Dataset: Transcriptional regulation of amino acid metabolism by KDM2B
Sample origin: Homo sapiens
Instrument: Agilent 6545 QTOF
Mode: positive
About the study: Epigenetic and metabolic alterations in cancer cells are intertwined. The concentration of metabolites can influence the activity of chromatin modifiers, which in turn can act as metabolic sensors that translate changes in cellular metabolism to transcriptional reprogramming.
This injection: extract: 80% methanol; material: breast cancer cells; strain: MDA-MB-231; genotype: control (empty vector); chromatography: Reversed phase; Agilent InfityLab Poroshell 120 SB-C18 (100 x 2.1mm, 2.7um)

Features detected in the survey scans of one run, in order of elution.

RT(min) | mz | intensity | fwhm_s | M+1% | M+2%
10.27 | 153.0907 | 1.8e5 | 11 | - | -
10.28 | 83.0860 | 4.1e5 | 181 | - | -
10.28 | 229.1905 | 1.9e5 | 4 | - | -
10.30 | 940.4309 | 2.0e5 | 4 | 122 | -
10.30 | 340.2588 | 2.0e5 | 4 | 29 | -
10.31 | 111.1169 | 1.6e6 | 4 | - | -
10.31 | 143.1428 | 3.7e5 | 4 | - | -
10.31 | 129.1271 | 2.2e5 | 5 | - | -
10.33 | 632.3564 | 3.1e5 | 4 | - | -
10.33 | 214.1907 | 2.3e5 | 9 | - | -
10.34 | 362.2159 | 4.5e5 | 18 | 18 | -
10.34 | 334.1847 | 3.7e5 | 13 | 19 | -
10.34 | 126.1276 | 2.8e5 | 10 | - | -
10.34 | 632.1071 | 2.1e5 | 5 | 95 | -
10.36 | 200.1831 | 2.0e5 | 15 | - | -
10.37 | 209.1168 | 8.7e5 | 5 | 11 | -
10.38 | 241.2032 | 6.4e5 | 6 | 35 | -
10.38 | 335.0094 | 2.9e5 | 5 | - | -
10.38 | 239.0811 | 2.8e5 | 4 | - | -
10.38 | 284.1386 | 2.7e5 | 4 | - | -
10.38 | 153.0907 | 1.8e5 | 21 | - | -
10.38 | 458.2959 | 1.6e5 | 5 | 20 | -
10.41 | 203.1272 | 1.9e5 | 8 | - | -
10.41 | 189.1115 | 1.6e5 | 8 | - | -
10.42 | 423.2742 | 2.8e5 | 5 | 34 | -
10.43 | 420.2582 | 3.3e5 | 5 | 23 | -
10.44 | 783.4058 | 1.6e6 | 4 | 128 | -
10.44 | 456.1239 | 1.2e6 | 6 | 23 | 7
10.44 | 177.1479 | 4.4e5 | 6 | - | -
10.44 | 392.2274 | 3.0e5 | 15 | 19 | -
10.44 | 222.2058 | 2.1e5 | 6 | - | -
10.46 | 810.0626 | 2.0e5 | 5 | 131 | -
10.47 | 111.0804 | 1.8e5 | 73 | - | -
10.48 | 264.1433 | 2.7e5 | 6 | - | -
10.48 | 271.2374 | 1.8e5 | 5 | - | -
10.49 | 163.1326 | 2.2e5 | 57 | - | -
10.53 | 394.2061 | 2.7e5 | 6 | 21 | -
10.53 | 534.2975 | 1.8e5 | 4 | 73 | -
10.54 | 735.3616 | 3.9e5 | 5 | 131 | -
10.54 | 227.1744 | 3.1e5 | 4 | - | -
10.54 | 712.0607 | 3.0e5 | 5 | 99 | -
10.55 | 534.5488 | 2.1e5 | 5 | - | -
10.55 | 316.2113 | 1.8e5 | 63 | 25 | -
10.55 | 557.3645 | 1.7e5 | 4 | - | -
10.55 | 271.1527 | 1.6e5 | 8 | - | -
10.57 | 203.1205 | 3.4e5 | 4 | - | -
10.57 | 217.1364 | 3.0e5 | 4 | - | -
10.57 | 663.3626 | 2.3e5 | 4 | 126 | -
10.59 | 191.1535 | 1.6e5 | 48 | - | -
10.60 | 334.2210 | 1.6e5 | 14 | 19 | -
10.61 | 445.2869 | 2.1e5 | 5 | 38 | -
10.61 | 933.8041 | 1.7e5 | 4 | 144 | -
10.61 | 131.0852 | 1.7e5 | 5 | - | -
10.62 | 448.2897 | 5.0e5 | 4 | 51 | -
10.62 | 260.1849 | 3.5e5 | 6 | 13 | -
10.62 | 139.0750 | 1.6e5 | 17 | - | -
10.63 | 330.2266 | 1.9e5 | 23 | - | -
10.64 | 304.2110 | 2.9e5 | 16 | - | -
10.67 | 287.2322 | 4.8e5 | 5 | - | -
10.67 | 222.2059 | 1.6e5 | 6 | - | -
10.68 | 242.1743 | 7.7e5 | 5 | 14 | -
10.68 | 177.1479 | 3.1e5 | 6 | - | -
10.68 | 918.4622 | 3.0e5 | 4 | 132 | -
10.68 | 575.8101 | 2.5e5 | 4 | 80 | -
10.69 | 689.3498 | 4.8e5 | 4 | 69 | -
10.69 | 689.1000 | 3.8e5 | 4 | 133 | -
10.69 | 197.1280 | 1.7e5 | 5 | - | -
10.70 | 290.1410 | 2.5e5 | 3 | 16 | -
10.72 | 682.3304 | 2.7e5 | 5 | 80 | -
10.72 | 679.3563 | 1.7e5 | 5 | 66 | -
10.73 | 494.2231 | 2.4e5 | 5 | 24 | -
10.73 | 191.1272 | 1.9e5 | 3 | - | -
10.75 | 153.1271 | 1.7e5 | 13 | - | -
10.75 | 205.1329 | 1.6e5 | 5 | - | -
10.76 | 261.2167 | 1.2e6 | 5 | - | -
10.76 | 198.1485 | 1.1e6 | 4 | - | -
10.76 | 183.1485 | 4.3e5 | 7 | 10 | -
10.76 | 230.1745 | 3.0e5 | 6 | 18 | -
10.77 | 91.0565 | 3.0e5 | 13 | - | -
10.77 | 467.2997 | 1.6e5 | 5 | 65 | -
10.79 | 666.8797 | 1.3e6 | 4 | 78 | -
10.79 | 456.1240 | 1.2e6 | 6 | 25 | -
10.79 | 340.2590 | 5.5e5 | 4 | 32 | -
10.79 | 277.1276 | 2.7e5 | 4 | - | -
10.79 | 288.1949 | 2.1e5 | 47 | - | -
10.79 | 294.1534 | 1.7e5 | 4 | - | -
10.80 | 737.8776 | 6.4e5 | 4 | 78 | -
10.80 | 322.1849 | 5.4e5 | 5 | - | -
10.80 | 147.1376 | 2.8e5 | 74 | - | -
10.80 | 679.5115 | 2.5e5 | 4 | 50 | -
10.80 | 334.1847 | 2.2e5 | 6 | - | -
10.80 | 689.4085 | 2.0e5 | 3 | 61 | -
10.81 | 350.2158 | 4.1e5 | 6 | 17 | -
10.81 | 396.8002 | 2.0e5 | 5 | 53 | -
10.82 | 160.0051 | 4.5e5 | 121 | - | -
10.83 | 255.1693 | 2.4e5 | 6 | 16 | -
10.86 | 472.2315 | 1.3e6 | 4 | 45 | -
10.86 | 690.8831 | 6.6e5 | 6 | - | -
10.86 | 690.6296 | 3.4e5 | 6 | 125 | -
10.86 | 920.5039 | 2.0e5 | 5 | 165 | -
10.87 | 480.7444 | 3.8e5 | 4 | 54 | -
10.87 | 691.3829 | 2.5e5 | 6 | - | -
10.89 | 878.8315 | 1.9e5 | 2 | - | -
10.90 | 778.4438 | 2.0e5 | 5 | 79 | -
10.92 | 200.1638 | 4.0e5 | 6 | - | -
10.92 | 185.1530 | 3.0e5 | 6 | - | -
10.92 | 91.0392 | 2.7e5 | 8 | - | -
10.92 | 819.4825 | 1.6e5 | 4 | 89 | -
10.93 | 489.3130 | 2.4e5 | 4 | 37 | -
10.94 | 478.1062 | 8.5e5 | 4 | 20 | -
10.94 | 297.0894 | 5.7e5 | 5 | 16 | -
10.94 | 864.4867 | 4.0e5 | 4 | 70 | -
10.94 | 510.0448 | 2.6e5 | 4 | 30 | -
10.94 | 501.1827 | 2.5e5 | 4 | - | -
10.94 | 153.0907 | 1.9e5 | 4 | - | -
10.94 | 235.1686 | 1.9e5 | 128 | - | -
10.94 | 372.2394 | 1.8e5 | 6 | 21 | -
10.94 | 974.4869 | 1.6e5 | 5 | 66 | -
10.95 | 335.1051 | 1.6e6 | 4 | 19 | 6
10.95 | 160.0422 | 1.2e6 | 4 | - | -
10.95 | 352.1320 | 3.6e5 | 5 | 20 | -
10.95 | 472.1199 | 2.5e5 | 5 | 31 | -
10.95 | 404.2637 | 2.3e5 | 19 | - | -
10.95 | 824.7538 | 1.6e5 | 3 | 106 | -
10.96 | 213.1954 | 1.6e6 | 8 | 14 | -
10.96 | 380.1636 | 1.0e6 | 4 | 22 | -
10.96 | 528.1795 | 2.0e5 | 5 | 34 | -
10.98 | 219.0466 | 1.5e6 | 7 | 14 | -
10.98 | 679.4363 | 1.3e6 | 5 | 34 | 9
10.98 | 264.1046 | 1.1e6 | 7 | 14 | 6
10.98 | 340.2218 | 4.2e5 | 5 | 33 | -
10.99 | 425.1367 | 2.0e5 | 5 | 18 | -
10.99 | 251.0731 | 1.8e5 | 6 | - | -
11.00 | 823.4347 | 4.6e5 | 4 | 51 | -
11.00 | 412.2197 | 2.5e5 | 4 | 55 | -
11.06 | 231.1582 | 1.8e5 | 6 | - | -
11.07 | 663.8604 | 1.3e6 | 5 | 52 | -
11.07 | 884.4734 | 1.1e6 | 5 | 152 | -
11.07 | 663.6089 | 1.1e6 | 5 | 89 | -
11.07 | 117.0910 | 1.1e6 | 54 | - | -
11.07 | 220.1538 | 3.1e5 | 6 | - | -
11.07 | 233.1162 | 3.1e5 | 5 | - | -
11.08 | 227.1272 | 4.3e5 | 6 | 13 | -
11.08 | 185.1529 | 3.2e5 | 6 | - | -
11.08 | 167.1426 | 2.2e5 | 4 | - | -
11.09 | 202.1797 | 6.1e5 | 5 | - | -
11.10 | 425.1367 | 2.2e5 | 5 | 17 | -
11.13 | 243.1585 | 3.3e5 | 5 | - | -
11.13 | 229.1429 | 3.1e5 | 6 | - | -
11.14 | 274.2006 | 5.7e5 | 5 | - | -
11.14 | 463.2065 | 3.1e5 | 13 | 27 | -
11.14 | 730.0784 | 2.5e5 | 4 | 103 | -
11.14 | 246.1693 | 2.2e5 | 7 | - | -
11.14 | 508.2642 | 1.7e5 | 12 | 28 | -
11.19 | 255.1695 | 9.9e5 | 5 | 15 | -
11.19 | 292.1742 | 1.8e5 | 8 | - | -
11.19 | 867.9200 | 1.6e5 | 4 | - | -
11.20 | 204.1223 | 8.8e5 | 4 | 9 | -
11.20 | 113.0598 | 7.0e5 | 6 | - | -
11.21 | 179.1062 | 1.4e6 | 4 | 13 | -
11.21 | 196.1328 | 5.6e5 | 6 | - | -
11.21 | 224.1640 | 2.0e5 | 5 | - | -
11.22 | 220.1539 | 1.1e6 | 5 | 9 | -
11.22 | 203.1272 | 4.1e5 | 5 | - | -
11.22 | 416.2653 | 2.1e5 | 8 | 25 | -
11.23 | 231.1581 | 7.6e5 | 5 | - | -
11.23 | 260.1849 | 5.8e5 | 6 | 13 | -
11.23 | 217.1427 | 3.4e5 | 5 | - | -
11.25 | 183.1009 | 1.7e5 | 11 | - | -
11.26 | 299.2318 | 3.4e5 | 13 | - | -
11.27 | 105.0715 | 3.5e5 | 98 | - | -
11.27 | 137.0957 | 2.7e5 | 12 | - | -
11.27 | 295.0960 | 2.6e5 | 4 | 21 | -
11.27 | 276.2164 | 1.9e5 | 3 | - | -
11.29 | 699.8834 | 1.0e6 | 5 | 78 | -
11.29 | 766.6221 | 1.6e5 | 16 | - | -
11.32 | 365.2539 | 2.6e5 | 4 | - | -
11.32 | 337.2225 | 1.9e5 | 5 | - | -
11.33 | 91.0392 | 2.7e5 | 7 | - | -
11.33 | 798.8275 | 2.1e5 | 4 | - | -
11.33 | 798.6296 | 1.8e5 | 5 | - | -
11.33 | 153.0907 | 1.7e5 | 18 | - | -
11.34 | 183.1486 | 6.3e5 | 6 | 11 | -
11.34 | 304.2109 | 2.6e5 | 7 | 16 | -
11.34 | 255.1583 | 2.0e5 | 6 | - | -
11.35 | 276.1795 | 4.6e5 | 6 | 12 | -
11.35 | 1019.7899 | 3.4e5 | 8 | 94 | -
11.35 | 816.4366 | 3.1e5 | 7 | - | -
11.35 | 816.0327 | 2.3e5 | 7 | - | -
11.35 | 1020.5429 | 2.1e5 | 8 | - | -
11.35 | 241.1428 | 1.7e5 | 32 | - | -
11.36 | 367.1315 | 1.4e6 | 4 | 17 | 4
11.36 | 1020.0441 | 3.7e5 | 7 | - | -
11.36 | 816.2344 | 3.1e5 | 8 | - | -
11.40 | 235.1433 | 4.2e5 | 4 | - | -
11.40 | 819.1461 | 2.4e5 | 11 | - | -
11.41 | 243.2062 | 7.5e5 | 5 | - | -
11.42 | 714.6410 | 4.2e5 | 5 | - | -
11.42 | 959.8742 | 4.0e5 | 4 | - | -
11.42 | 818.9442 | 1.9e5 | 12 | - | -
